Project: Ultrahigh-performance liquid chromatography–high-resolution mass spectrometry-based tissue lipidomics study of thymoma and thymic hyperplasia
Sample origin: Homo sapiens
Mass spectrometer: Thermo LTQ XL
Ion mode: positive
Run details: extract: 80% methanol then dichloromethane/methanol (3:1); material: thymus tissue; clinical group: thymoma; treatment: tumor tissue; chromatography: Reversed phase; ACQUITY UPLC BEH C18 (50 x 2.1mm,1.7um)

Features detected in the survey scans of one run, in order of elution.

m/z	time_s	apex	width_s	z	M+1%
500.829	44	6.8e4	4	2	43
264.066	44	6.7e4	31	-	-
478.816	44	6.1e4	5	2	49
553.312	44	4.2e4	4	-	-
456.803	44	4.1e4	6	2	55
896.604	44	3.1e4	4	-	-
912.598	44	2.1e4	6	-	-
622.443	44	2.1e4	6	-	-
597.337	44	2.0e4	6	-	-
956.625	44	1.9e4	5	-	-
435.155	44	1.8e4	5	-	-
808.551	44	1.8e4	5	-	-
1000.651	44	1.7e4	4	-	-
509.286	45	1.0e5	6	1	20
638.329	45	8.2e4	7	1	30
874.644	45	5.2e4	6	1	55
274.185	45	4.8e4	6	-	-
434.790	45	3.8e4	5	-	-
918.669	45	3.7e4	5	1	52
372.310	45	3.7e4	8	-	-
576.408	45	3.1e4	6	1	47
962.695	45	2.1e4	8	1	40
703.010	45	2.0e4	5	-	-
824.547	45	2.0e4	5	1	55
620.434	45	1.8e4	5	-	-
603.291	45	1.5e4	7	-	-
314.342	45	1.4e4	6	-	-
720.499	45	1.3e4	5	-	-
390.335	45	1.3e4	5	-	-
734.975	45	1.3e4	4	-	-
316.321	46	9.4e4	6	1	12
830.618	46	9.3e4	6	1	43
532.383	46	8.8e4	5	-	-
280.263	46	6.3e4	7	-	-
770.596	46	4.4e4	5	-	-
780.520	46	2.5e4	5	-	-
672.486	46	2.5e4	6	2	51
868.571	46	2.5e4	6	1	47
258.279	46	2.3e4	6	-	-
568.337	46	2.1e4	6	-	-
412.778	46	1.9e4	5	-	-
743.431	46	1.9e4	5	-	-
764.526	46	1.8e4	5	-	-
616.913	46	1.8e4	5	-	-
831.483	46	1.6e4	5	-	-
341.316	46	1.3e4	8	-	-
682.556	46	1.1e4	5	-	-
898.610	46	1.1e4	4	-	-
680.485	47	1.1e5	6	2	62
424.327	47	1.0e5	5	2	36
377.209	47	9.0e4	5	1	10
606.449	47	8.8e4	6	2	61
448.341	47	7.1e4	5	-	-
678.477	47	6.5e4	6	1	28
646.923	47	5.8e4	6	2	61
368.424	47	5.1e4	6	-	-
702.497	47	5.1e4	6	2	74
446.841	47	5.1e4	6	-	-
722.503	47	5.0e4	6	1	38
638.518	47	5.0e4	5	-	-
682.544	47	4.8e4	5	-	-
668.936	47	3.9e4	6	2	64
766.528	47	3.8e4	6	1	37
650.474	47	3.3e4	6	2	75
699.405	47	3.0e4	5	-	-
354.336	47	2.9e4	5	-	-
690.948	47	2.8e4	7	2	78
810.555	47	2.6e4	7	1	50
655.380	47	2.5e4	6	-	-
116.143	47	2.4e4	12	-	-
712.964	47	2.0e4	4	2	73
594.899	47	1.9e4	5	-	-
736.496	47	1.6e4	5	-	-
676.474	47	1.6e4	4	-	-
854.580	47	1.5e4	6	-	-
668.948	47	1.4e4	4	-	-
692.469	47	1.4e4	5	-	-
440.357	47	1.4e4	4	-	-
352.305	47	1.4e4	5	-	-
428.336	47	1.3e4	6	-	-
246.181	47	1.2e4	5	-	-
396.332	47	1.2e4	5	-	-
654.513	48	9.3e4	6	1	34
494.323	48	8.3e4	5	1	23
624.910	48	7.7e4	5	2	65
418.388	48	5.2e4	6	-	-
594.492	48	4.6e4	5	-	-
442.351	48	4.5e4	5	-	-
628.461	48	4.2e4	7	2	97
175.144	48	3.3e4	14	-	-
550.466	48	2.9e4	5	-	-
611.354	48	2.9e4	5	-	-
526.292	48	2.5e4	6	-	-
284.295	48	2.3e4	6	-	-
572.885	48	2.2e4	5	-	-
582.293	48	2.0e4	5	-	-
550.874	48	2.0e4	5	-	-
528.861	48	1.9e4	6	2	60
787.610	48	1.6e4	5	-	-
340.230	48	1.1e4	4	-	-
